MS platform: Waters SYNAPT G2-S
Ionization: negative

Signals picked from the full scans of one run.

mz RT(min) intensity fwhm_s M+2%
463.288 13.58 5.8e2 29 -
441.183 13.58 5.0e2 46 -
298.153 13.58 4.2e2 139 -
267.159 13.58 4.2e2 58 -
443.284 13.58 3.3e2 128 -
315.250 13.58 3.2e2 87 -
229.148 13.58 3.2e2 73 -
365.143 13.58 3.2e2 102 -
243.199 13.58 3.0e2 49 -
259.037 13.58 2.9e2 454 -
235.104 13.63 3.3e3 32 -
355.149 13.63 2.6e3 55 -
189.015 13.63 1.3e3 884 -
515.303 13.63 1.2e3 35 -
491.318 13.63 1.0e3 29 -
788.914 13.63 8.4e2 171 -
477.304 13.63 6.4e2 38 -
249.119 13.63 4.4e2 38 -
471.311 13.63 4.4e2 107 -
382.167 13.63 4.4e2 90 -
295.153 13.63 4.3e2 84 -
616.313 13.63 4.2e2 43 -
365.226 13.63 3.6e2 41 -
159.902 13.63 3.1e2 41 -
336.223 13.63 3.1e2 160 -
249.035 13.63 3.1e2 154 -
255.234 13.68 1.7e3 52 -
939.563 13.68 1.3e3 808 -
221.089 13.68 1.2e3 49 -
941.562 13.68 6.3e2 452 -
335.218 13.68 5.9e2 148 -
659.358 13.68 5.3e2 55 -
453.375 13.68 5.0e2 66 -
505.330 13.68 4.8e2 35 -
492.333 13.68 4.3e2 38 -
367.276 13.68 4.2e2 119 -
263.132 13.68 4.1e2 99 -
385.182 13.68 4.0e2 55 -
669.413 13.68 3.8e2 64 -
291.077 13.68 3.7e2 127 -
716.423 13.68 3.5e2 145 -
721.511 13.68 3.2e2 20 -
517.330 13.68 3.1e2 81 -
655.378 13.68 2.9e2 32 -
265.149 13.73 8.5e3 393 -
281.248 13.73 1.5e3 46 -
381.162 13.73 9.0e2 338 -
491.334 13.73 8.4e2 58 -
253.219 13.73 7.8e2 46 -
397.319 13.73 7.3e2 40 -
519.344 13.73 6.8e2 35 -
1063.553 13.73 6.5e2 331 43
425.347 13.73 6.5e2 61 -
533.357 13.73 6.1e2 35 -
411.370 13.73 5.8e2 69 -
207.074 13.73 4.8e2 105 -
730.388 13.73 4.4e2 75 -
395.303 13.73 4.2e2 37 -
544.283 13.73 4.2e2 90 -
614.355 13.73 3.9e2 35 -
381.182 13.73 3.8e2 55 -
731.388 13.73 3.5e2 67 -
295.179 13.73 3.4e2 41 -
841.502 13.73 3.4e2 125 -
369.164 13.73 3.4e2 55 -
335.183 13.73 3.4e2 55 -
383.306 13.73 3.3e2 49 -
313.198 13.73 3.3e2 128 -
269.176 13.73 3.2e2 64 -
327.158 13.73 3.1e2 12 -
631.455 13.73 3.0e2 32 -
269.249 13.73 3.0e2 26 -
283.263 13.78 3.4e3 38 -
297.150 13.78 1.7e3 270 -
369.291 13.78 7.1e2 43 -
367.348 13.78 5.8e2 37 -
439.362 13.78 5.6e2 55 -
295.225 13.78 5.4e2 104 -
791.429 13.78 5.4e2 414 -
279.232 13.78 4.8e2 84 -
313.163 13.78 4.6e2 303 -
966.579 13.78 4.3e2 151 -
429.136 13.78 3.7e2 52 -
1017.567 13.78 3.6e2 72 -
685.382 13.78 3.6e2 46 -
571.316 13.78 3.4e2 70 -
509.432 13.78 3.3e2 78 -
355.277 13.78 3.2e2 41 -
351.177 13.78 3.1e2 50 -
686.385 13.78 3.0e2 43 -
817.448 13.78 2.9e2 72 -
383.178 13.83 4.2e3 38 -
837.413 13.83 1.9e3 373 26
709.511 13.83 1.7e3 70 20
723.526 13.83 1.5e3 70 -
658.356 13.83 8.7e2 46 -
627.415 13.83 5.9e2 43 -
683.376 13.83 5.2e2 61 -
180.997 13.83 4.6e2 177 -
527.287 13.83 4.5e2 49 -
411.333 13.83 4.5e2 46 -
684.381 13.83 4.3e2 55 -
441.234 13.83 4.1e2 206 -
613.357 13.83 4.0e2 50 -
397.355 13.83 3.7e2 75 -
612.355 13.83 3.6e2 70 -
745.509 13.83 3.5e2 49 -
611.525 13.83 3.3e2 90 -
585.329 13.83 3.2e2 52 -
726.574 13.88 1.4e3 20 -
667.470 13.88 1.1e3 66 -
716.546 13.88 6.8e2 17 -
481.404 13.88 6.7e2 75 -
467.390 13.88 5.2e2 50 -
777.472 13.88 4.0e2 35 -
794.551 13.88 4.0e2 64 -
693.485 13.88 3.9e2 102 -
218.987 13.88 3.9e2 241 -
349.196 13.88 3.5e2 142 -
481.310 13.88 2.9e2 49 -
383.342 13.93 7.0e2 55 -
479.351 13.93 6.5e2 40 -
653.456 13.93 6.1e2 58 -
774.429 13.93 3.7e2 72 -
227.170 13.93 3.0e2 20 -
287.222 13.93 3.0e2 52 -
716.430 13.93 2.9e2 67 -
737.540 13.98 1.7e3 61 -
639.406 13.98 1.1e3 55 -
598.469 13.98 5.0e2 61 -
950.592 13.98 4.8e2 177 -
737.503 13.98 4.2e2 69 -
840.498 13.98 4.1e2 136 -
821.565 13.98 4.0e2 87 -
499.340 13.98 3.8e2 116 -
361.158 13.98 3.6e2 29 -
735.488 13.98 3.1e2 35 -
327.121 13.98 3.0e2 23 -
457.297 14.06 6.7e2 90 -
517.363 14.06 4.7e2 75 -
749.477 14.06 3.9e2 64 -
639.441 14.06 3.6e2 58 -
495.418 14.06 3.5e2 87 -
637.547 14.11 5.2e3 17 -
714.425 14.11 1.0e3 765 -
789.555 14.11 6.3e2 55 -
640.548 14.11 4.6e2 44 -
230.990 14.11 4.0e2 113 -
267.157 14.11 3.2e2 46 -
726.429 14.11 3.1e2 46 -
565.486 14.11 3.0e2 61 -
563.471 14.11 3.0e2 44 -
552.468 14.11 2.9e2 41 -
599.491 14.16 6.5e2 81 -
640.409 14.16 4.7e2 58 -
692.491 14.16 4.2e2 107 -
425.241 14.16 3.9e2 84 -
572.398 14.16 2.9e2 58 -
740.587 14.21 1.3e3 15 -
487.279 14.21 5.1e2 119 -
701.563 14.21 3.5e2 46 -
529.398 14.21 3.3e2 69 -
731.561 14.21 3.3e2 12 -
603.427 14.21 3.0e2 47 -
652.545 14.21 3.0e2 35 -
681.484 14.26 1.3e3 72 -
714.572 14.26 1.0e3 61 -
724.529 14.26 7.7e2 67 -
772.428 14.26 7.3e2 69 -
485.325 14.26 5.1e2 95 -
682.554 14.26 5.0e2 52 -
782.553 14.26 3.8e2 52 -
313.168 14.26 3.3e2 15 -
672.526 14.26 3.0e2 35 -
162.029 14.26 3.0e2 46 -
640.583 14.31 1.3e3 61 -
367.349 14.31 4.5e2 35 -
467.263 14.31 4.3e2 38 -
489.300 14.31 3.6e2 69 -
293.138 14.31 3.4e2 119 -
572.402 14.31 3.4e2 23 -
193.095 14.31 3.1e2 29 -
581.492 14.36 1.3e3 69 -
381.363 14.36 3.8e2 78 -
573.460 14.36 3.2e2 29 -
394.162 14.36 2.9e2 50 -
751.553 14.42 7.9e2 52 -
654.560 14.42 6.0e2 38 -
601.490 14.42 4.9e2 78 -
561.456 14.42 3.7e2 55 -
295.156 14.42 3.0e2 29 -
609.520 14.47 3.0e3 78 -
754.600 14.47 2.5e3 49 -
744.574 14.47 1.1e3 43 -
822.577 14.47 8.2e2 20 -
698.579 14.47 6.9e2 58 -
1063.553 14.47 4.6e2 107 -
600.496 14.47 3.2e2 26 -
728.587 14.54 2.3e3 46 -
765.565 14.54 1.3e3 40 -
666.560 14.54 8.6e2 40 -
691.489 14.54 8.4e2 98 -
796.567 14.54 8.2e2 20 -
696.566 14.54 7.4e2 37 -
705.496 14.54 6.6e2 58 -
772.430 14.54 5.4e2 14 -
235.929 14.54 4.5e2 87 -
474.264 14.54 4.0e2 151 -
765.536 14.54 3.9e2 81 -
686.541 14.54 3.5e2 29 -
656.539 14.54 3.3e2 20 -
718.559 14.59 9.2e2 29 -
720.563 14.59 3.5e2 35 -
610.523 14.65 1.5e3 73 -
817.579 14.65 3.6e2 50 -
712.559 14.65 3.2e2 49 -
200.970 14.65 3.0e2 90 -
668.574 14.70 1.2e3 29 -
279.162 14.70 6.6e2 370 -
477.445 14.70 5.3e2 12 -
395.377 14.70 4.6e2 76 -
267.197 14.70 4.3e2 370 -
760.565 14.70 4.3e2 110 -
752.558 14.70 3.8e2 46 -
295.184 14.70 3.2e2 29 -
658.546 14.70 3.2e2 35 -
768.613 14.75 1.2e3 35 -
877.591 14.75 7.3e2 47 -
702.563 14.75 6.4e2 32 -
808.563 14.75 5.8e2 128 -
730.579 14.75 5.0e2 23 -
759.590 14.75 4.7e2 46 -
758.588 14.75 4.6e2 35 -
611.276 14.75 4.5e2 49 -
710.579 14.80 2.0e3 23 -
712.594 14.80 1.7e3 41 23
742.602 14.80 1.6e3 38 -
700.555 14.80 9.1e2 52 -
680.573 14.80 7.7e2 41 -
732.574 14.80 6.7e2 32 -
670.548 14.80 3.9e2 21 -
810.580 14.80 3.8e2 26 -
822.581 14.80 3.5e2 26 -
731.473 14.85 7.3e3 35 16
764.522 14.85 8.8e2 128 -
401.110 14.85 3.7e2 136 -
475.153 14.85 3.4e2 136 -
411.306 14.85 2.9e2 96 -
839.416 14.90 3.6e2 127 -
298.154 14.90 3.5e2 131 -
942.564 14.90 3.4e2 70 -
423.405 14.90 3.1e2 66 -
682.587 14.95 1.0e3 38 -
759.574 14.95 4.3e2 38 -
770.621 14.95 3.0e2 26 -
782.629 15.03 1.4e3 32 -
726.609 15.03 1.2e3 37 -
777.545 15.03 8.3e2 35 33
824.595 15.03 8.2e2 20 -
772.601 15.03 7.2e2 35 52
684.564 15.03 6.7e2 55 -
203.066 15.03 4.7e2 183 -
716.575 15.03 4.1e2 20 -
766.519 15.03 3.5e2 99 -
229.149 15.03 3.2e2 55 -
756.615 15.08 2.7e3 40 -
694.587 15.08 1.8e3 34 -
724.594 15.08 1.3e3 23 -
746.587 15.08 7.8e2 40 -
423.310 15.08 4.1e2 21 -
341.191 15.13 6.3e2 110 -
763.520 15.18 1.5e3 128 -
242.946 15.18 9.9e2 285 -
779.580 15.18 6.3e2 43 -
786.617 15.18 3.5e2 29 -
808.637 15.18 3.2e2 34 -
740.622 15.23 2.5e3 32 -
696.601 15.23 1.6e3 29 -
796.639 15.23 4.6e2 26 -
115.000 15.23 4.0e2 232 -
768.641 15.23 3.3e2 15 -
753.493 15.23 3.1e2 37 -
738.608 15.28 2.4e3 26 -
770.629 15.28 1.7e3 26 -
708.601 15.28 1.3e3 23 -
730.592 15.28 7.5e2 29 47
760.601 15.28 5.8e2 23 -
692.608 15.28 5.2e2 17 -
833.588 15.28 3.2e2 41 -
793.594 15.33 8.4e2 49 -
765.519 15.33 6.3e2 96 -
759.562 15.33 5.1e2 116 -
239.064 15.33 3.6e2 119 -
716.582 15.33 3.4e2 15 -
822.651 15.38 3.8e2 43 -
800.629 15.38 3.4e2 35 -
710.615 15.43 1.5e3 23 -
780.650 15.43 6.1e2 23 -
810.656 15.43 5.8e2 26 -
353.133 15.43 3.4e2 218 -
363.211 15.43 3.2e2 66 -
976.768 15.43 3.1e2 14 -
774.616 15.51 1.0e3 23 -
752.621 15.51 9.3e2 32 -
744.603 15.51 4.0e2 55 -
912.531 15.51 3.1e2 116 -
722.615 15.56 1.7e3 23 -
852.624 15.56 4.9e2 20 -
836.668 15.56 4.7e2 41 -
93.058 15.56 3.2e2 125 -
304.911 15.56 3.0e2 70 -
807.608 15.61 8.8e2 26 -
764.524 15.61 8.3e2 18 -
714.600 15.61 6.2e2 18 -
267.159 15.61 4.6e2 270 -
292.945 15.61 4.0e2 254 -
296.887 15.61 3.8e2 41 -
824.672 15.61 3.2e2 23 -
838.680 15.61 3.0e2 18 -
768.651 15.66 3.3e3 21 20
724.630 15.66 2.1e3 21 -
784.642 15.66 1.7e3 26 -
754.635 15.66 1.5e3 29 -
794.663 15.66 1.1e3 18 -
223.033 15.66 6.3e2 184 -
759.624 15.66 5.5e2 15 -
716.423 15.66 4.1e2 235 -
239.070 15.66 3.4e2 23 -
160.984 15.66 2.9e2 84 -
766.635 15.71 1.5e3 47 -
753.622 15.71 1.2e3 18 -
798.657 15.71 1.1e3 18 -
736.628 15.71 7.1e2 18 -
701.596 15.71 6.4e2 15 -
754.607 15.71 5.5e2 26 -
821.623 15.76 9.6e2 21 -
727.610 15.76 6.2e2 58 -
836.551 15.76 4.5e2 108 -
758.621 15.81 7.2e2 21 -
267.145 15.81 5.5e2 238 -
728.612 15.81 5.3e2 17 -
808.675 15.81 5.0e2 23 -
865.520 15.81 4.3e2 177 -
820.675 15.81 3.7e2 26 -
850.655 15.81 3.2e2 23 -
834.689 15.81 3.0e2 20 -
782.663 15.86 1.3e3 20 -
738.644 15.86 1.2e3 20 -
715.609 15.86 6.0e2 20 -
836.638 15.86 5.4e2 26 -
772.635 15.86 4.4e2 14 -
812.671 15.91 1.4e3 14 -
750.642 15.91 1.1e3 17 -
348.946 15.91 4.0e2 216 -
864.696 15.91 3.8e2 29 -
849.650 15.91 3.6e2 29 -
265.181 15.91 3.0e2 58 -
742.627 15.99 6.5e2 17 -
822.687 15.99 5.5e2 32 -
835.636 15.99 5.0e2 32 -
239.063 15.99 3.0e2 17 -
211.140 15.99 2.9e2 84 -
805.561 16.04 2.9e3 122 37
796.678 16.04 2.8e3 12 -
752.656 16.04 1.7e3 17 -
703.612 16.04 8.6e2 12 -
786.649 16.04 6.0e2 26 -
611.273 16.04 5.7e2 347 -
795.536 16.04 4.3e2 157 -
833.591 16.04 4.2e2 84 -
367.206 16.04 3.6e2 61 -
113.937 16.04 3.1e2 270 -
729.624 16.09 3.3e3 12 -
755.636 16.09 1.6e3 20 -
954.572 16.09 6.1e2 131 -
781.649 16.09 5.6e2 20 -
836.552 16.09 4.3e2 46 -
866.523 16.09 3.3e2 148 -
836.703 16.09 3.1e2 15 -
309.142 16.14 1.3e3 270 -
1027.748 16.14 5.6e2 15 -
341.197 16.14 4.4e2 29 -
848.703 16.14 3.4e2 20 -
766.671 16.19 1.1e3 15 -
717.625 16.19 6.4e2 12 -
323.183 16.19 3.9e2 370 -
378.907 16.19 3.6e2 299 -
165.029 16.19 2.9e2 90 -
810.691 16.24 1.1e3 12 -
743.637 16.24 1.1e3 15 -
325.160 16.24 4.7e2 99 -
955.575 16.24 4.0e2 124 -
880.594 16.24 3.5e2 58 -
485.325 16.24 3.2e2 197 -
299.184 16.24 3.2e2 87 -
126.915 16.24 2.9e2 78 -
778.670 16.29 1.2e3 21 -
241.147 16.29 5.8e2 364 -
658.355 16.29 5.4e2 159 -
379.146 16.29 5.2e2 388 -
